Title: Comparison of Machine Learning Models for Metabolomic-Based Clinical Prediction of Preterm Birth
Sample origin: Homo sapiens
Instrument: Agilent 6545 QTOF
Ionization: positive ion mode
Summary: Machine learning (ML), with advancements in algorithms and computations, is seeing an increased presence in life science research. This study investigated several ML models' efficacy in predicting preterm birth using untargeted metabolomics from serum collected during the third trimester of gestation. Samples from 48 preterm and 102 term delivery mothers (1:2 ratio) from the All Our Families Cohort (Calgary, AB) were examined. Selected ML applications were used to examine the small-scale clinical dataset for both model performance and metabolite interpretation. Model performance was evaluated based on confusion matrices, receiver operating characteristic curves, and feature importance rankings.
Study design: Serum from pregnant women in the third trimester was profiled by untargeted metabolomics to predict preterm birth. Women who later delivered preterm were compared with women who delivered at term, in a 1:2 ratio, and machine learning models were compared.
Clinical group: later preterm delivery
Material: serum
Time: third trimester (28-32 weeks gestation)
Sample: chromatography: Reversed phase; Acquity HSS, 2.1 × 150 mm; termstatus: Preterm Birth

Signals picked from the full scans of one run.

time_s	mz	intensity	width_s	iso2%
82	176.066	1.7e3	8	-
82	154.084	9.8e2	6	-
82	215.069	4.7e2	8	-
84	66.004	1.5e3	42	-
84	249.028	4.7e2	6	-
84	203.089	1.1e3	18	-
84	178.010	5.2e2	50	-
85	269.053	1.3e3	26	-
85	337.041	6.3e2	13	-
85	171.026	3.3e2	5	-
86	235.000	5.1e2	14	-
86	259.025	4.8e2	20	-
86	114.025	3.6e2	8	-
87	163.048	4.7e2	7	-
87	244.994	1.4e3	13	-
88	193.974	5.4e2	14	-
88	105.935	5.1e2	98	-
88	213.110	5.0e2	14	-
88	149.019	1.2e3	7	-
88	88.932	9.8e2	68	-
88	94.504	8.6e2	28	-
88	235.048	4.6e2	4	-
89	189.007	3.8e2	5	-
89	89.940	3.6e2	8	-
89	134.117	3.7e2	6	-
89	72.937	1.8e3	77	-
90	163.018	4.0e2	17	-
90	191.972	9.7e2	25	-
90	142.961	3.7e2	29	-
90	170.012	5.0e2	5	-
90	87.924	3.4e2	17	-
90	90.948	3.4e2	10	-
91	286.044	4.7e2	26	-
91	228.084	1.4e3	15	-
91	86.060	7.4e2	6	-
92	182.985	1.6e3	93	-
92	138.052	1.5e3	6	-
92	100.075	4.1e2	8	-
92	139.963	3.9e2	48	-
92	109.075	1.4e3	4	-
92	90.976	5.0e2	20	-
93	98.059	4.4e2	6	-
93	90.091	4.5e2	12	-
94	276.143	5.7e2	14	-
94	85.498	4.3e2	23	-
94	69.495	3.4e2	4	-
94	111.968	3.2e2	8	-
95	198.989	5.5e2	24	-
95	161.029	3.8e2	12	-
95	181.026	8.6e2	5	-
96	204.123	6.1e2	8	-
96	200.128	3.3e2	4	-
96	127.072	4.1e2	26	-
96	280.091	3.2e2	10	-
97	150.052	1.1e3	15	-
98	149.018	1.3e3	5	-
98	198.148	7.7e2	7	-
98	237.035	5.8e2	7	-
99	175.060	9.5e2	6	-
99	116.013	4.6e2	6	-
99	217.154	3.7e2	11	-
99	189.007	3.2e2	3	-
100	162.036	7.2e2	6	-
100	146.118	5.2e2	5	-
100	165.063	4.0e2	5	-
100	69.494	3.7e2	8	-
100	88.076	5.4e2	4	-
100	133.105	3.1e2	5	-
101	168.063	1.4e3	6	-
101	275.109	3.8e2	2	-
102	182.081	3.6e2	5	-
102	107.966	3.1e2	4	-
102	193.997	1.3e3	56	-
102	97.969	9.8e2	69	-
102	179.079	5.1e2	8	-
103	102.001	4.1e2	3	-
104	88.509	4.6e2	51	-
104	115.962	3.2e2	35	-
104	219.053	3.7e2	3	-
105	151.096	7.6e2	6	-
105	91.504	4.2e2	23	-
105	155.068	1.3e3	6	-
105	269.186	5.9e2	7	-
105	190.108	4.7e2	5	-
106	124.991	1.3e3	5	-
106	201.073	5.0e2	8	-
106	181.989	3.5e2	3	-
106	109.023	3.5e2	2	-
106	293.147	7.9e2	6	-
106	95.026	7.5e2	6	-
106	184.028	5.1e2	4	-
106	166.018	4.1e2	3	-
107	189.007	1.5e3	4	-
107	153.065	6.7e2	4	-
107	56.964	4.5e2	3	-
107	111.968	3.4e2	5	-
107	190.046	3.3e2	3	-
107	210.989	4.2e2	3	-
108	169.058	7.5e2	4	-
108	223.105	9.2e2	8	-
108	85.498	3.8e2	4	-
108	255.084	7.6e2	5	-
108	89.940	3.5e2	12	-
109	143.067	1.8e3	5	-
109	259.078	4.2e2	6	-
110	196.094	9.9e2	5	-
110	180.101	3.5e2	2	-
110	289.089	1.6e3	9	-
110	69.994	4.3e2	25	-
110	147.053	4.3e2	4	-
110	107.966	3.9e2	2	-
111	152.069	8.6e2	5	-
111	210.074	7.6e2	7	-
111	187.057	6.8e2	5	-
111	418.192	4.3e2	6	-
112	90.091	6.6e2	12	-
112	231.084	1.5e3	7	-
112	128.951	1.3e3	259	-
113	157.047	4.0e2	5	-
113	116.016	6.8e2	5	-
114	171.020	1.7e3	5	-
114	119.090	4.2e2	8	-
114	106.004	3.3e2	3	-
115	111.968	3.6e2	6	-
116	181.058	7.0e2	5	-
116	239.077	5.0e2	7	-
116	253.118	1.3e3	7	-
116	114.025	3.1e2	2	-
116	204.123	1.7e3	5	-
116	113.523	1.7e3	5	-
116	167.003	7.9e2	5	-
116	100.076	7.6e2	10	-
116	273.094	5.3e2	12	-
116	159.076	4.4e2	4	-
116	242.011	3.3e2	3	-
116	226.039	3.2e2	4	-
116	89.940	3.1e2	6	-
117	139.034	1.4e3	5	-
117	124.991	7.4e2	5	-
117	231.017	7.3e2	5	-
117	277.059	5.4e2	5	-
117	166.039	4.2e2	2	-
117	247.072	1.6e3	6	-
117	182.078	7.0e2	8	-
117	217.038	3.8e2	5	-
118	189.013	1.6e3	6	-
118	93.010	6.3e2	5	-
118	139.007	3.3e2	4	-
119	234.133	1.1e3	15	-
119	201.073	5.3e2	11	-
120	183.063	6.9e2	5	-
121	289.125	3.8e2	11	-
121	203.053	3.3e2	3	-
121	122.097	5.3e2	10	-
121	142.961	3.1e2	6	-
123	199.058	1.5e3	7	-
123	144.048	1.2e3	4	-
123	101.116	4.2e2	5	-
124	214.918	3.2e2	3	-
124	242.099	3.1e2	5	-
125	158.002	1.4e3	157	-
126	127.073	8.2e2	7	-
127	152.070	1.6e3	7	-
127	350.083	1.4e3	7	-
127	215.089	5.6e2	14	-
127	183.529	4.7e2	4	-
128	187.094	1.5e3	6	-
128	162.091	4.0e2	7	-
128	116.069	3.1e2	3	-
128	227.052	5.4e2	7	-
128	106.004	3.8e2	15	-
129	145.035	6.1e2	110	-
129	191.079	1.8e3	6	-
129	243.083	3.2e2	5	-
130	267.133	4.4e2	5	-
130	101.060	6.0e2	5	-
131	186.074	3.9e2	4	-
131	163.034	3.9e2	3	-
131	132.053	5.4e2	4	-
132	201.073	3.8e2	5	-
132	216.196	3.6e2	6	-
132	240.084	3.2e2	9	-
132	124.028	5.4e2	5	-
132	320.095	5.2e2	6	-
132	166.047	4.6e2	9	-
132	214.118	3.6e2	6	-
132	107.966	3.5e2	4	-
133	155.001	1.1e3	4	-
133	247.049	4.4e2	4	-
133	275.109	3.5e2	5	-
133	87.924	3.3e2	7	-
133	99.044	5.3e2	5	-
133	91.504	5.1e2	34	-
133	228.067	3.8e2	4	-
134	139.036	7.9e2	7	-
134	157.047	1.1e3	5	-
134	204.123	5.2e2	7	-
135	98.518	5.2e2	5	-
135	100.111	3.1e2	2	-
135	213.073	1.9e3	7	-
135	247.129	9.1e2	5	-
136	171.063	1.3e3	6	-
136	67.996	3.5e2	4	-
136	69.495	3.6e2	3	-
138	104.008	6.6e2	116	-
138	116.070	4.7e2	12	-
138	139.963	3.9e2	10	-
139	124.014	3.2e2	2	-
139	194.118	3.3e2	3	-
139	217.097	8.9e2	6	-
139	305.084	4.4e2	8	-
139	106.004	4.3e2	10	-
140	246.103	1.6e3	9	-
140	943.988	4.0e2	109	-
141	88.509	5.6e2	71	-
141	149.020	3.9e2	3	-
142	69.495	3.2e2	2	-
143	164.032	8.2e2	5	-
143	164.920	5.2e2	42	-
144	279.101	4.8e2	6	-
144	177.949	4.6e2	35	-
144	275.109	3.7e2	6	-
144	115.961	3.2e2	12	-
145	202.144	9.8e2	6	-
145	229.104	4.1e2	9	-
145	157.095	1.6e3	5	-
145	192.065	5.6e2	4	-
146	130.086	1.5e3	5	-
146	136.075	5.4e2	5	-
146	243.083	9.4e2	6	-
146	111.091	8.9e2	5	-
146	215.089	3.8e2	5	-
146	69.993	3.1e2	4	-
147	163.034	9.5e2	4	-
147	227.186	8.4e2	5	-
147	152.069	6.9e2	6	-
147	224.089	3.6e2	5	-
147	161.019	3.8e2	10	-
147	215.053	3.6e2	8	-
147	142.939	5.6e2	37	-
147	228.969	4.5e2	20	-
148	94.065	4.4e2	5	-
148	201.073	1.1e3	5	-
148	168.063	5.1e2	5	-
149	225.123	4.7e2	8	-
150	169.047	9.4e2	5	-
150	118.065	5.0e2	7	-
150	283.164	4.0e2	8	-
150	172.096	4.2e2	11	-
150	280.092	4.5e2	3	-
150	132.052	4.0e2	5	-
150	69.994	3.2e2	4	-
151	91.054	1.7e3	5	-
151	102.046	8.4e2	5	-
151	296.080	4.2e2	5	-
151	77.039	1.5e3	6	-
151	93.070	9.3e2	6	-
151	250.038	7.1e2	5	-
151	105.070	7.0e2	6	-
151	210.050	1.7e3	5	-
151	105.044	3.6e2	3	-
152	119.072	6.3e2	5	-
152	306.150	5.1e2	38	-
153	273.094	3.6e2	4	-
153	266.010	3.4e2	5	-
153	175.107	5.5e2	6	-
154	328.138	8.8e2	15	-
155	222.127	5.3e2	7	-
155	217.104	3.6e2	5	-
155	118.046	5.6e2	6	-
155	130.966	4.8e2	114	-
156	92.536	8.2e2	6	-
156	189.043	1.7e3	5	-
156	87.080	5.2e2	6	-
156	229.068	8.3e2	10	-
157	185.079	7.9e2	18	-
158	224.089	5.0e2	7	-
158	262.083	4.1e2	6	-
158	199.058	1.2e3	6	-
158	106.004	4.0e2	13	-
158	240.101	6.3e2	7	-
158	310.127	4.1e2	12	-
159	90.028	5.5e2	6	-
159	184.028	4.5e2	5	-
159	203.053	1.3e3	6	-
159	186.956	1.0e3	202	-
159	271.074	5.3e2	6	-
159	134.118	3.5e2	14	-
160	173.080	5.3e2	6	-
160	158.118	7.2e2	5	-
160	133.105	6.0e2	7	-
160	285.178	9.3e2	5	-
160	228.969	3.2e2	9	-
161	90.091	1.4e3	8	-
161	114.091	7.9e2	7	-
161	204.123	6.0e2	5	-
161	112.990	3.1e2	7	-
161	212.035	3.7e2	3	-
162	216.054	3.8e2	3	-
162	125.071	6.1e2	5	-
162	69.495	3.4e2	6	-
162	169.083	3.4e2	5	-
163	326.243	3.5e2	4	-
163	106.041	3.7e2	2	-
164	152.069	3.2e2	5	-
164	180.101	4.8e2	4	-
164	186.074	6.1e2	4	-
164	170.081	4.0e2	5	-
165	187.094	5.7e2	6	-
166	217.104	5.3e2	7	-
166	194.118	4.5e2	23	-
166	120.531	6.5e2	4	-
167	125.060	5.9e2	5	-
167	139.006	3.9e2	2	-
167	334.173	6.8e2	5	-
168	171.099	4.9e2	4	-
168	164.068	5.6e2	8	-
169	321.141	1.2e3	4	-
169	307.162	6.2e2	5	-
169	205.094	4.0e2	4	-
169	137.019	3.2e2	10	-
169	185.042	4.6e2	4	-
169	320.157	5.7e2	5	-
170	224.127	4.2e2	9	-
170	299.159	6.2e2	4	-
170	240.084	6.0e2	6	-
170	218.174	3.5e2	2	-
170	147.053	7.8e2	5	-
171	185.078	1.1e3	7	-
172	182.079	3.7e2	2	-
172	61.007	1.4e3	115	-
172	207.088	8.1e2	5	-
172	224.090	7.0e2	5	-
172	229.069	1.6e3	5	-
172	171.063	1.4e3	4	-
172	217.087	3.6e2	2	-
172	215.089	5.5e2	5	-
172	197.078	3.8e2	5	-
173	211.094	9.1e2	4	-
173	167.068	1.1e3	4	-
173	212.128	4.4e2	4	-
173	130.065	4.1e2	5	-
174	289.125	3.7e2	4	-
174	81.520	1.3e3	63	-
174	200.071	7.6e2	4	-
174	244.154	6.0e2	4	-
174	122.096	4.1e2	16	-
174	69.495	3.7e2	14	-
174	112.990	3.5e2	7	-
175	302.147	6.4e2	4	-
175	198.074	4.1e2	4	-
176	102.091	1.7e3	4	-
176	123.092	1.1e3	26	-
176	209.078	6.1e2	6	-
176	167.013	4.7e2	85	-
176	106.004	4.0e2	18	-
176	194.079	5.3e2	6	-
176	333.201	3.9e2	2	-
176	115.961	3.7e2	19	-
177	243.083	1.2e3	5	-
177	117.039	7.0e2	5	-
177	178.123	4.6e2	30	-
177	279.074	9.0e2	3	-
177	264.613	5.0e2	3	-
177	379.710	1.7e3	5	-
177	219.053	1.1e3	3	-
177	69.994	3.9e2	23	-
178	164.068	1.1e3	4	-
178	125.107	9.6e2	5	-
178	229.104	1.5e3	8	-
178	181.047	1.4e3	3	-
178	116.070	1.4e3	5	-
178	273.094	5.8e2	4	-
178	214.917	3.8e2	47	-
178	108.080	3.6e2	2	-
178	380.212	6.7e2	4	-
178	242.100	4.8e2	6	-
178	107.966	3.6e2	6	-
179	180.063	8.9e2	10	-
179	155.068	5.8e2	6	-
179	220.117	4.6e2	3	-
180	231.084	1.2e3	4	-
180	212.128	4.2e2	3	-
180	211.094	1.2e3	4	-
180	289.125	3.9e2	4	-
180	245.099	1.2e3	4	-
180	182.079	6.7e2	9	-
180	437.311	5.9e2	4	-
180	121.521	4.2e2	2	-
181	147.031	1.1e3	182	-
181	305.120	8.8e2	5	-
181	380.093	4.1e2	3	-
181	226.105	7.9e2	5	-
181	214.143	4.6e2	3	-
181	207.024	3.6e2	3	-
182	173.078	5.3e2	6	-
182	134.118	3.4e2	4	-
183	192.063	4.7e2	4	-
183	218.138	3.3e2	3	-
183	257.149	3.1e2	2	-
